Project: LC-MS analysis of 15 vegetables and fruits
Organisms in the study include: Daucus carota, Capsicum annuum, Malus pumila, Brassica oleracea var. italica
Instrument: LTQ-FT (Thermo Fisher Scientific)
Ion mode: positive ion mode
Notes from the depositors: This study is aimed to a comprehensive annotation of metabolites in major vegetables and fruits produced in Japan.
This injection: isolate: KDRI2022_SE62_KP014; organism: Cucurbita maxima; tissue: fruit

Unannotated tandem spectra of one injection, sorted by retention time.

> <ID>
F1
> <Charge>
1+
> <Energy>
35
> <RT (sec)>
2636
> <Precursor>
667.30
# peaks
479.08 | 0.02
510.25 | 0.44
511.21 | 1.00
600.35 | 0.02
618.25 | 0.03
631.38 | 0.07
632.32 | 0.25
635.26 | 0.04
636.23 | 0.16
650.24 | 0.05

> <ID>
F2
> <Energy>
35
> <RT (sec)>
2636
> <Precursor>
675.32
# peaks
292.29 | 0.10
331.11 | 0.18
349.09 | 0.51
351.20 | 0.10
367.25 | 0.13
459.02 | 0.10
494.21 | 0.13
510.95 | 0.40
512.42 | 0.08
529.22 | 1.00
536.20 | 0.14
545.91 | 0.10
629.16 | 0.11
631.43 | 0.15
639.23 | 0.31
643.27 | 0.10
657.08 | 0.49
663.05 | 0.24

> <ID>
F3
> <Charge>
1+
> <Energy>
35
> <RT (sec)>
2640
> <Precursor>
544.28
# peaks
213.24 | 0.03
241.08 | 0.17
255.19 | 0.04
258.85 | 0.02
265.19 | 0.07
273.00 | 0.04
283.11 | 0.18
301.06 | 0.41
318.25 | 0.18
318.88 | 1.00
329.11 | 0.13
347.13 | 0.73
364.16 | 0.16
364.90 | 0.70
512.09 | 0.03
525.60 | 0.03
526.60 | 0.23

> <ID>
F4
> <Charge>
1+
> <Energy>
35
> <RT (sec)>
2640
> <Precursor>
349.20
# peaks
267.07 | 0.02
285.15 | 0.37
303.08 | 1.00
312.99 | 0.04
331.08 | 0.59

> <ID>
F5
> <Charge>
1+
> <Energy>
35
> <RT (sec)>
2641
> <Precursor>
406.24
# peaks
150.95 | 0.05
167.09 | 0.05
209.04 | 1.00
226.92 | 0.18
374.05 | 0.02
388.12 | 0.05
388.99 | 0.05

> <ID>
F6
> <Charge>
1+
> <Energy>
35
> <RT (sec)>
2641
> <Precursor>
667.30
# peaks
453.23 | 0.03
510.28 | 0.41
511.23 | 1.00
600.08 | 0.03
618.12 | 0.02
632.29 | 0.29
636.22 | 0.18
650.27 | 0.07
651.29 | 0.02

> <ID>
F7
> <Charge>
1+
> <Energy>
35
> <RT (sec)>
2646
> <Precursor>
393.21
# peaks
154.96 | 0.72
212.93 | 0.13
230.99 | 0.33
252.25 | 0.12
281.06 | 0.30
303.30 | 0.10
305.68 | 0.10
312.06 | 0.19
330.02 | 0.12
345.23 | 0.09
347.15 | 0.15
348.20 | 0.43
357.20 | 0.19
361.09 | 0.11
365.30 | 0.11
370.51 | 0.20
375.15 | 1.00
383.77 | 0.12

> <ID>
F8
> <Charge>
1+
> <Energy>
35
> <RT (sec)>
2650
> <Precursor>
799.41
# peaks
334.98 | 0.15
409.39 | 0.08
411.21 | 1.00
516.18 | 0.10
529.17 | 0.10
543.13 | 0.07
591.11 | 0.18
637.38 | 0.08
684.70 | 0.16
690.65 | 0.15
716.59 | 0.24
737.57 | 0.31
739.99 | 0.39
743.93 | 0.09
755.42 | 0.14
774.29 | 0.32
782.02 | 0.62
784.23 | 0.13

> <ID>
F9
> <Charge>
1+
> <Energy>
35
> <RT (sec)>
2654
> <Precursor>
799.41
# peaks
278.18 | 0.14
308.17 | 0.08
317.16 | 0.19
410.53 | 0.22
411.25 | 0.22
455.25 | 0.29
456.31 | 0.14
461.07 | 0.21
509.97 | 0.11
586.62 | 0.07
636.95 | 0.14
659.43 | 0.11
666.57 | 0.07
720.91 | 0.15
772.01 | 0.10
774.50 | 0.17
775.61 | 0.30
781.06 | 1.00

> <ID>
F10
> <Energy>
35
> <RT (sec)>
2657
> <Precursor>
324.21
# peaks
162.01 | 0.02
204.11 | 0.03
212.00 | 0.02
268.09 | 1.00
306.08 | 0.05

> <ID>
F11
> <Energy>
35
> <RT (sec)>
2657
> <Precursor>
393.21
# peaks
145.13 | 0.08
148.84 | 0.14
154.91 | 0.46
230.97 | 0.08
239.06 | 0.09
253.08 | 0.05
257.41 | 0.05
289.09 | 0.05
308.72 | 0.05
312.21 | 0.08
336.79 | 0.06
347.16 | 0.07
348.10 | 0.16
348.91 | 0.05
357.00 | 0.08
372.99 | 0.06
375.20 | 1.00
379.34 | 0.07

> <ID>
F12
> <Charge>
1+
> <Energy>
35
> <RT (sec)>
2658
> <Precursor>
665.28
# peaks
417.29 | 0.03
478.28 | 0.03
507.67 | 0.04
508.33 | 0.29
510.19 | 0.43
526.26 | 0.05
527.37 | 0.03
583.52 | 0.03
588.90 | 0.02
599.20 | 0.03
605.27 | 0.04
615.16 | 0.08
619.37 | 0.03
629.24 | 0.08
633.26 | 0.29
647.12 | 1.00
